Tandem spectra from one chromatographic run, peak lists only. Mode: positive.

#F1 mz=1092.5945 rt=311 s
392.199: 100
640.373: 100
655.377: 86
323.176: 81
491.270: 73
187.147: 68
410.209: 68
654.391: 52
395.236: 51
120.082: 40
673.343: 37
641.374: 34
526.277: 34
393.202: 30
425.207: 30
407.196: 26
492.272: 25
656.374: 24
215.139: 24
324.175: 24
296.163: 23
226.122: 22
295.143: 22
195.116: 22
187.108: 22
506.270: 20
367.238: 20
509.277: 19

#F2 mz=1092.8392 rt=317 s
655.375: 100
392.198: 71
187.146: 58
407.199: 55
120.082: 43
640.373: 43
323.175: 41
410.210: 41
654.390: 40
425.207: 37
491.268: 33
395.235: 33
656.377: 33
506.266: 32
215.142: 31
526.276: 28
673.350: 28
338.176: 27
231.175: 20
146.119: 18
641.376: 18
393.197: 16
1014.548: 16
296.164: 15
295.145: 14
431.219: 13
509.277: 13
159.114: 13

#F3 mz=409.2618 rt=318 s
409.262: 100
407.247: 27
355.268: 17
221.088: 16
299.149: 10
159.120: 8
254.070: 7
133.102: 7
135.119: 7
297.178: 6
206.065: 6
356.273: 5
81.070: 5

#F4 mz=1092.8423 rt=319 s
655.376: 100
392.199: 68
187.147: 62
640.373: 59
407.197: 56
323.175: 50
120.082: 49
410.210: 47
338.177: 44
425.209: 42
656.377: 37
491.269: 37
654.389: 35
215.142: 34
395.233: 33
526.281: 31
506.267: 30
673.346: 25
231.174: 24
296.164: 20
1014.213: 20
187.112: 19
641.373: 19
393.199: 18
674.353: 18
212.145: 17
226.122: 17
558.322: 16

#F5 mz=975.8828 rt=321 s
231.173: 100
183.152: 79
441.312: 72
219.081: 64
211.147: 63
136.077: 58
354.206: 58
344.128: 58
671.309: 49
425.243: 48
818.383: 44
197.132: 43
247.078: 43
292.130: 42
169.136: 41
798.486: 40
457.219: 39
600.279: 37
685.400: 36
572.315: 35
931.469: 35
258.111: 30
730.960: 29
86.098: 28
171.079: 27
421.174: 26
609.829: 24
461.276: 23

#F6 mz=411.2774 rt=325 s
411.276: 100
409.262: 32
286.148: 9
149.135: 3

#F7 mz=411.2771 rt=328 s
411.277: 100
409.261: 41
123.049: 2
161.135: 2

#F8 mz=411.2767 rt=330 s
411.277: 100
409.261: 41
149.097: 2
159.119: 2
119.086: 2

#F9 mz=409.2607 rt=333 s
409.261: 100
407.249: 8
147.119: 6
161.134: 6
139.115: 5
351.192: 4
370.286: 4
105.073: 3
177.130: 3
279.237: 3
371.280: 3
95.085: 3
209.157: 3
149.015: 3
254.206: 3

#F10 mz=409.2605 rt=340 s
309.262: 100
355.268: 82
409.259: 42
337.257: 42
145.102: 37
310.266: 32
407.241: 27
373.280: 24
356.269: 22
199.151: 19
147.119: 15
161.133: 15
149.135: 15
215.182: 11
121.102: 11
374.285: 10
135.083: 10
201.164: 9
319.244: 8
245.158: 7
95.085: 7
189.168: 7
109.096: 7
133.101: 7
159.115: 7
327.268: 7
187.150: 7
259.172: 7

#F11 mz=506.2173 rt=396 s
506.216: 100
313.277: 15
195.004: 14
176.997: 8
446.193: 7
299.144: 6
467.304: 5
353.204: 4
335.194: 4
433.185: 4
447.203: 2
491.190: 2
314.284: 2
218.064: 2
468.317: 2
269.041: 2
490.270: 2

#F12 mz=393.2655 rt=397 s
393.265: 100
391.249: 11

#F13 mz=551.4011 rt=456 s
374.261: 100
337.208: 84
374.764: 53
243.144: 50
197.121: 49
149.013: 45
206.127: 41
131.002: 36
338.212: 27
167.025: 20
319.199: 14
263.239: 13
355.219: 11
375.265: 11
112.030: 9
123.118: 9
223.051: 9
264.240: 7
339.216: 6
237.160: 6
161.135: 5
320.197: 5
341.181: 5
549.334: 5
551.396: 5
107.088: 5
109.101: 5
121.035: 5

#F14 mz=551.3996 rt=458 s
374.262: 100
337.208: 64
374.764: 50
197.122: 29
206.127: 26
319.197: 16
375.264: 15
149.013: 15
243.145: 15
131.002: 14
338.212: 12
263.240: 9
355.217: 9
167.024: 8
393.235: 7
337.277: 6
320.200: 4
123.118: 3
95.087: 3
223.050: 3
376.257: 3
81.071: 3
375.765: 3
338.278: 3
339.214: 2
264.242: 2

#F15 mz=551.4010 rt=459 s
374.261: 100
337.208: 67
374.763: 54
197.121: 33
206.126: 26
149.013: 20
131.002: 17
319.198: 16
375.264: 16
243.145: 16
338.211: 14
355.219: 11
167.024: 9
263.239: 8
393.236: 7
337.276: 6
95.087: 4
320.199: 4
375.765: 3
339.216: 3
109.102: 3
123.118: 3
223.052: 3
394.239: 3
356.223: 3
245.228: 2
376.261: 2
137.133: 2

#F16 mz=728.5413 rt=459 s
377.270: 100
374.261: 90
374.763: 48
378.273: 16
375.264: 14
337.208: 8
197.121: 7
206.126: 6
243.145: 5
375.765: 3
376.260: 2
393.235: 2
319.197: 2

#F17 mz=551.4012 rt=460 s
374.261: 100
337.207: 84
374.762: 61
197.121: 39
206.126: 33
149.013: 21
319.197: 19
338.211: 19
243.143: 18
131.003: 16
375.262: 15
167.023: 14
263.240: 11
355.217: 9
393.236: 8
337.276: 8
95.086: 6
123.117: 5
320.201: 4
264.242: 4
223.051: 4
109.101: 4
121.101: 4
375.766: 4
356.219: 3
161.135: 3
341.202: 3
135.117: 3

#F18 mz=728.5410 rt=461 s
377.269: 100
374.261: 29
378.273: 16
374.762: 15
375.262: 4
197.122: 4
337.207: 4
374.305: 2
243.145: 2
206.125: 2

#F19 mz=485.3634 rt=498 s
485.365: 100
483.308: 4

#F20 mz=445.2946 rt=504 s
445.295: 100
151.075: 24
165.090: 8
167.071: 7
191.105: 7
331.217: 7
335.271: 6
177.092: 6
336.260: 5
150.067: 5
109.101: 5
301.212: 5
145.084: 5

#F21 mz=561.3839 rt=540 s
561.378: 100
225.111: 28
337.277: 8
281.135: 5
226.113: 4
338.279: 2
559.412: 2
259.152: 1
558.385: 1
359.253: 1
109.101: 1
282.143: 1
559.366: 1
559.515: 1

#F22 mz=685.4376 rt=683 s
685.438: 100

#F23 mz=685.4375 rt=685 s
685.437: 100
158.963: 3

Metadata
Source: Mus musculus
Instrument: impact
Preparation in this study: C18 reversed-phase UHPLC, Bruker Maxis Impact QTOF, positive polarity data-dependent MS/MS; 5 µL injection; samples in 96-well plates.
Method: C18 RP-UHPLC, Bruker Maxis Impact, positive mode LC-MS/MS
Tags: GNPS, Metabolomics, mus musculus
Repository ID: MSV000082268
